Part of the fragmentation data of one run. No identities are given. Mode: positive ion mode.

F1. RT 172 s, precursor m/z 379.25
strong (>30%): 133.086
medium (5-30%): 102.068 124.081 146.093 177.112 209.117
weak (<5%): 111.073 155.099 181.049 263.125

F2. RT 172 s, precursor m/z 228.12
strong (>30%): 149.060 182.096 223.075
medium (5-30%): 105.034 122.105 136.120 205.065
weak (<5%): 121.102 164.115 175.112

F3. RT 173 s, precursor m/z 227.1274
strong (>30%): 107.086 121.028 121.101 123.081 135.117 139.112 145.101 154.159 163.112 227.127

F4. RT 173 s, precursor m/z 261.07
strong (>30%): 215.039 238.055
medium (5-30%): 116.966 120.081 139.982
weak (<5%): 149.023 197.028

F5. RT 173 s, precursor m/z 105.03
strong (>30%): 105.034
weak (<5%): 103.055

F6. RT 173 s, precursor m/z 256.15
strong (>30%): 182.096 210.091 228.102
medium (5-30%): 165.070 221.116
weak (<5%): 113.964 170.089 180.080

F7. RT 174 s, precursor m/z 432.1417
strong (>30%): 309.086 327.097 414.129
medium (5-30%): 255.076 279.076 291.076 299.102 342.107 366.107 396.118

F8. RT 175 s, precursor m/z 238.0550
strong (>30%): 215.039 238.055
medium (5-30%): 116.966 139.982 197.029 210.091 220.134
weak (<5%): 150.091 192.064 192.137

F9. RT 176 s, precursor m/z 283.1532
strong (>30%): 101.060 107.049 205.122 223.132 247.132 265.143 283.151
medium (5-30%): 163.111 165.091 183.102

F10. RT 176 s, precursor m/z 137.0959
strong (>30%): 109.101 137.096
medium (5-30%): 109.065 119.086
weak (<5%): 102.930 107.086 112.022 119.049

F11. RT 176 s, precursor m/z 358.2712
strong (>30%): 185.165
medium (5-30%): 146.117 211.133 213.160 259.201
weak (<5%): 195.102 305.174 312.123

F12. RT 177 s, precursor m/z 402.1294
strong (>30%): 299.102 309.086 327.097 384.118
medium (5-30%): 255.076 279.076 281.092 291.076 312.098 336.098

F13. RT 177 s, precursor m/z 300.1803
strong (>30%): 183.101 223.133 247.132 265.143
medium (5-30%): 120.081 130.065 137.096 165.091 205.122 283.154

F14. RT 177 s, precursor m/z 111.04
strong (>30%): 111.044 111.081

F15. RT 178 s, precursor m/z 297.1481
strong (>30%): 107.049 133.065 211.075 237.091 279.137 297.146
medium (5-30%): 199.075 223.075 251.106 261.126

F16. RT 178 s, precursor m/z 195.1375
strong (>30%): 107.086 119.086 133.101 135.117 137.096 149.132 153.127 159.117 177.127 195.138

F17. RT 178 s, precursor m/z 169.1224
strong (>30%): 107.086 123.117 151.112
medium (5-30%): 105.070 109.101 111.044 123.080 133.101 141.127 169.122

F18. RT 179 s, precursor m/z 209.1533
strong (>30%): 107.086 109.101 111.044 111.081 133.101 135.117 151.112 153.091 163.112 209.153

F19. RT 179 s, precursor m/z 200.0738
strong (>30%): 109.065 155.016
medium (5-30%): 106.042 107.049 119.061 124.052 194.943 200.074
weak (<5%): 128.951 141.050

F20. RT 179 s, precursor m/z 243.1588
strong (>30%): 123.117 133.101 187.133
medium (5-30%): 109.101 111.081 151.112 165.127 173.132 207.138 243.158

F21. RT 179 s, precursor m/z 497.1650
strong (>30%): 151.039
medium (5-30%): 169.049 185.081 295.081
weak (<5%): 109.028 125.060 153.054 275.091

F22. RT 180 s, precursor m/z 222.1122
strong (>30%): 110.060 138.055 148.112 194.117
medium (5-30%): 113.060 176.107 222.112
weak (<5%): 120.081 166.049 204.101

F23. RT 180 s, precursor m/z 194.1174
strong (>30%): 138.055 194.117
medium (5-30%): 148.112
weak (<5%): 110.060 113.060 135.044 141.970 170.973 189.043

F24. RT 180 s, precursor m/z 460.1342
strong (>30%): 299.102 309.086 327.097 442.124
medium (5-30%): 255.076 279.076 281.091 291.076 394.103 424.113

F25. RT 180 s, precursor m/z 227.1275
strong (>30%): 111.044 121.028 135.117 153.127 163.112 181.122 227.127
medium (5-30%): 121.101 145.101 191.106

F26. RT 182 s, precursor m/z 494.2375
strong (>30%): 279.137 297.148
medium (5-30%): 199.075 211.075 223.075 237.090 251.107 261.127
weak (<5%): 213.091 225.090

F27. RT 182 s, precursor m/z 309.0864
strong (>30%): 263.081 281.092 309.086
weak (<5%): 206.084

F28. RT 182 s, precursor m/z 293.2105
strong (>30%): 107.086 109.101 119.086 123.081 125.096 133.101 135.080 147.117 149.096 153.091

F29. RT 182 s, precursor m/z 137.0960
strong (>30%): 109.101 119.086 137.096
medium (5-30%): 109.065
weak (<5%): 105.046 107.085 117.070 122.036 122.097 125.851

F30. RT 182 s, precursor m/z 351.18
strong (>30%): 235.094 351.176
medium (5-30%): 251.125 277.105 293.135 293.171 333.203
weak (<5%): 207.135 333.166

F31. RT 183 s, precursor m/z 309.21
strong (>30%): 263.081 281.092
weak (<5%): 206.083

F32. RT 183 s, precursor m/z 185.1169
strong (>30%): 121.101 139.112 185.115
medium (5-30%): 107.086 111.117 125.060 131.086 149.096 153.055 167.107

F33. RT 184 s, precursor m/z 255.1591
strong (>30%): 169.086
medium (5-30%): 121.028 123.081 141.091 149.060 151.075 179.070 191.143 209.153
weak (<5%): 219.138

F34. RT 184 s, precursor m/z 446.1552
strong (>30%): 309.086 327.097 428.145
medium (5-30%): 255.076 279.077 291.076 299.102 380.124 382.139 410.133

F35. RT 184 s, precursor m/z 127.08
strong (>30%): 109.065 109.101
medium (5-30%): 102.971 116.966

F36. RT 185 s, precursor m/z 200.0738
strong (>30%): 109.065 155.016
medium (5-30%): 106.042 107.049 119.061 124.052 194.943 200.074

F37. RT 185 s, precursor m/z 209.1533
strong (>30%): 107.086 109.101 111.081 133.101 149.060 151.112 153.091 209.153
medium (5-30%): 127.075 139.112

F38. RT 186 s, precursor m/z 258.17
strong (>30%): 155.106
medium (5-30%): 104.071 109.101 119.086 137.096 181.122 222.148 240.159
weak (<5%): 154.122 212.201

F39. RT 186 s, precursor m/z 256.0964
strong (>30%): 182.096 210.091 228.102
medium (5-30%): 165.070
weak (<5%): 180.080

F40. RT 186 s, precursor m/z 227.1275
strong (>30%): 127.075 135.117 145.101 163.112 227.127
medium (5-30%): 107.086 109.101 121.101 133.101 181.123

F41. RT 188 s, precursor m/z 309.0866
strong (>30%): 263.081 281.092 309.086
weak (<5%): 206.083 291.076

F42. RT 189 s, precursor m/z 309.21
strong (>30%): 263.081 281.092
weak (<5%): 206.084

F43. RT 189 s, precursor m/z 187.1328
strong (>30%): 123.117 133.101
medium (5-30%): 109.102 111.081 141.127 145.101 151.111 187.132
weak (<5%): 105.071 123.081

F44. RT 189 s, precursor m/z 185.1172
strong (>30%): 121.101 139.112
medium (5-30%): 101.060 107.086 111.117 131.086 149.096 185.115
weak (<5%): 105.070 167.107

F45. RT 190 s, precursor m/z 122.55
strong (>30%): 116.966 117.966
medium (5-30%): 100.025 105.034 106.110 107.073 108.057 118.035

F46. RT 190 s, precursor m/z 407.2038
strong (>30%): 407.200
medium (5-30%): 251.125 389.192
weak (<5%): 135.080 149.096 225.109 233.113 265.139 293.135 307.150

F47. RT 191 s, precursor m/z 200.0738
strong (>30%): 109.065 155.016
medium (5-30%): 106.042 107.049 119.061 124.052 194.943 200.074
weak (<5%): 128.951

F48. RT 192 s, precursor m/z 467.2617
strong (>30%): 467.263
medium (5-30%): 251.125 309.168 351.177 409.220 449.254
weak (<5%): 251.089 265.141 291.158 391.209

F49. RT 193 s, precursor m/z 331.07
strong (>30%): 287.079 331.069
medium (5-30%): 210.121
weak (<5%): 125.096 151.075 209.117 278.184 296.193 299.092 313.107

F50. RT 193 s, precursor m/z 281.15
strong (>30%): 211.075 225.091
medium (5-30%): 127.112 195.101 197.060 199.075 213.091 239.106 245.154 281.150

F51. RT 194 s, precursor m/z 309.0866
strong (>30%): 263.081 281.092 309.087
weak (<5%): 206.083 281.115 291.076

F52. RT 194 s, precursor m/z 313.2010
strong (>30%): 125.060 125.096 209.117
medium (5-30%): 127.111 151.039 163.112 181.122 189.112 191.106 277.180

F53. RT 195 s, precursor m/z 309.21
strong (>30%): 263.081 281.092
weak (<5%): 206.084 291.076

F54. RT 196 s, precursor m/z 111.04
strong (>30%): 111.044 111.081

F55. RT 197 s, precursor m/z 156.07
strong (>30%): 110.105 138.100
medium (5-30%): 100.048 100.084 109.101 110.069 114.063 120.089 128.115
weak (<5%): 124.046

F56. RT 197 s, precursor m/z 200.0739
strong (>30%): 109.065 155.016
medium (5-30%): 106.042 107.049 119.061 200.074
weak (<5%): 124.052

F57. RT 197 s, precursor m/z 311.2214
strong (>30%): 105.070 107.086 123.081 125.096 127.112 155.107 165.127 175.148 189.127 193.159

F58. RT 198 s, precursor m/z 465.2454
strong (>30%): 465.245
medium (5-30%): 151.073 251.125 349.160 407.203 447.238
weak (<5%): 123.042 195.100 307.151 309.166

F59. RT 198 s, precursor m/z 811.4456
strong (>30%): 135.117 141.018 145.049 149.132 175.148 189.163 203.179 261.184 409.347 437.341

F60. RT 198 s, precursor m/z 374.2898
strong (>30%): 155.107 193.159 211.169 275.200 293.211
medium (5-30%): 107.086 125.096 127.112 175.148 311.221

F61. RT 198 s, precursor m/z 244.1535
strong (>30%): 163.112 227.128
medium (5-30%): 121.101 135.117 170.117 181.123 183.961 198.090 201.766
weak (<5%): 233.037

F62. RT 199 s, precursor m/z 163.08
strong (>30%): 105.034 139.982
medium (5-30%): 116.966
weak (<5%): 145.064

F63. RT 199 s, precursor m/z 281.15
strong (>30%): 211.075 225.091 281.152
medium (5-30%): 127.112 197.060 199.075 239.106
weak (<5%): 155.107 177.091 213.091

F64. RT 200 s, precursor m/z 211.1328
strong (>30%): 105.070 107.086 113.060 119.086 125.096 133.101 147.117 149.060 175.112 193.122

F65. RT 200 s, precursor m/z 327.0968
strong (>30%): 309.086
medium (5-30%): 238.073 251.081 263.081 267.076 279.076 281.092 291.076
weak (<5%): 123.080 291.195

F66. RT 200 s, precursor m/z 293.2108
strong (>30%): 105.070 107.086 123.081 125.096 127.112 149.096 175.148 189.127 193.159 275.200

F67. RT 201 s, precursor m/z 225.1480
strong (>30%): 107.086 109.065 109.101 121.101 133.102 147.117 149.096 155.107 207.138 225.148

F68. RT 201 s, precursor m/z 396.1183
strong (>30%): 263.081 281.092 309.087
medium (5-30%): 378.108 396.121

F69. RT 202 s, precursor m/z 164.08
strong (>30%): 105.034 106.037 140.982 164.079
medium (5-30%): 116.966 117.966 139.982
weak (<5%): 146.068

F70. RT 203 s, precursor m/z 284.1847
strong (>30%): 107.049 108.053 163.075 192.965
medium (5-30%): 133.066 149.059 205.000

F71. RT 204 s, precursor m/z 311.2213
strong (>30%): 107.086 109.101 123.081 125.096 127.112 155.106 175.148 189.127 193.159 275.200

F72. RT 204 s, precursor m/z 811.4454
strong (>30%): 141.018 149.132 189.164 201.164 203.179 215.179 235.169 261.184 409.346 437.341

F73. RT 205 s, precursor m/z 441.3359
strong (>30%): 133.101 163.148 175.148 177.163 189.164 191.143 191.179 201.163 203.179 395.330

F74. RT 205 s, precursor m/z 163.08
strong (>30%): 105.034
medium (5-30%): 139.982

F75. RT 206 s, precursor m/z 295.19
strong (>30%): 209.117
medium (5-30%): 107.086 121.101 125.060 127.112 155.107 163.111 181.123 191.107 295.187

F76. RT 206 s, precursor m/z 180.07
strong (>30%): 105.034
medium (5-30%): 115.007 133.017 151.028
weak (<5%): 106.037 173.048 174.985

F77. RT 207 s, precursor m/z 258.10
strong (>30%): 105.034 197.012 215.023
medium (5-30%): 133.018 163.076 179.001 191.059 258.101
weak (<5%): 237.041 249.100

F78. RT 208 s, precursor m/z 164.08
strong (>30%): 105.034 106.037 164.079
medium (5-30%): 140.982
weak (<5%): 139.982

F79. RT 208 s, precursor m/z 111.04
strong (>30%): 111.044 111.081
medium (5-30%): 111.195

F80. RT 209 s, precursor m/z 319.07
strong (>30%): 261.023
medium (5-30%): 105.034 220.992 243.013 275.039 301.055
weak (<5%): 202.982

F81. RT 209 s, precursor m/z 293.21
strong (>30%): 105.070 107.086 109.102 119.086 121.101 123.081 133.101 147.117 149.096 275.200

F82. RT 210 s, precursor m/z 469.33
strong (>30%): 161.132 175.148 187.148 189.164 201.163 423.326
medium (5-30%): 119.086 173.132 177.163 203.179

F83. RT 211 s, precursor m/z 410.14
strong (>30%): 263.081 281.092 309.086
medium (5-30%): 392.124 410.134
weak (<5%): 206.084 364.129

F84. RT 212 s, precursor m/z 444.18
strong (>30%): 309.086 327.097 380.160 426.165
medium (5-30%): 255.076 279.076 291.076 299.102 378.144 398.171

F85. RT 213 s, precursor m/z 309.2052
strong (>30%): 205.122 291.195 309.202
medium (5-30%): 105.034 127.112 163.111 223.132 229.028 263.081 273.184

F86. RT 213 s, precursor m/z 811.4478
strong (>30%): 141.018 149.132 189.164 201.164 203.179 215.179 235.169 261.185 409.346 437.341

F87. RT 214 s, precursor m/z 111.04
strong (>30%): 111.044 111.081

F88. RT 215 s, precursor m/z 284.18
strong (>30%): 105.034 163.075
medium (5-30%): 106.037 120.081 244.064
weak (<5%): 229.874 252.257 256.132

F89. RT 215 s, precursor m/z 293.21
strong (>30%): 105.070 107.086 119.086 133.101 147.117 275.200
medium (5-30%): 121.101 149.096 151.111 293.210

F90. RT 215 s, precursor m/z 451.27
strong (>30%): 335.182 451.268
medium (5-30%): 393.224
weak (<5%): 235.094 251.125 309.166 349.197 375.216 377.194 433.259

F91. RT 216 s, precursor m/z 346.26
strong (>30%): 107.086 109.101 125.096 133.101 149.132 155.106 159.117 173.117 195.138 275.200

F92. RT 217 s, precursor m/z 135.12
strong (>30%): 107.086 135.117
medium (5-30%): 105.070 107.049
weak (<5%): 119.060

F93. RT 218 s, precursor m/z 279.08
strong (>30%): 149.023 251.081 279.076
medium (5-30%): 205.076 233.071
weak (<5%): 105.034 109.065 197.012

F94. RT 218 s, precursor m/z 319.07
strong (>30%): 220.992 261.023 275.039
medium (5-30%): 105.034 243.013 301.055 319.069
weak (<5%): 116.966 202.982

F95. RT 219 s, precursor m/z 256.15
strong (>30%): 105.034 163.075
medium (5-30%): 117.091 182.096
weak (<5%): 147.044

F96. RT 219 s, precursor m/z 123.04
strong (>30%): 105.034
medium (5-30%): 100.025 117.966

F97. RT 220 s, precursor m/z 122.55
strong (>30%): 105.034 116.966
medium (5-30%): 100.025 117.966
weak (<5%): 107.050 118.035

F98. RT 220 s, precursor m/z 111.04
strong (>30%): 111.044 111.081
medium (5-30%): 111.092 111.108

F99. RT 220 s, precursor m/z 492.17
strong (>30%): 299.102 309.086 327.097 474.165
medium (5-30%): 255.076 279.076 291.076 426.144 428.160 456.154

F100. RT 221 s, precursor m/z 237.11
strong (>30%): 105.034 163.075
medium (5-30%): 115.076
weak (<5%): 109.065 121.101 133.101 135.117

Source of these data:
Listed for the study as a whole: Homo sapiens, Felis catus
Acquired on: qExactive
Preparation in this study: Swabs extracted 2 h in 70% methanol, dried, redissolved in methanol; Vanquish UHPLC C18 Kinetex column, water/acetonitrile with 0.1% formic acid gradient, QExactive positive mode data-dependent MS/MS.
Sample: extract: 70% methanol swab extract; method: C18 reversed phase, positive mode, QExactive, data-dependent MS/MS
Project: Fermentation Festival Samples GNPS
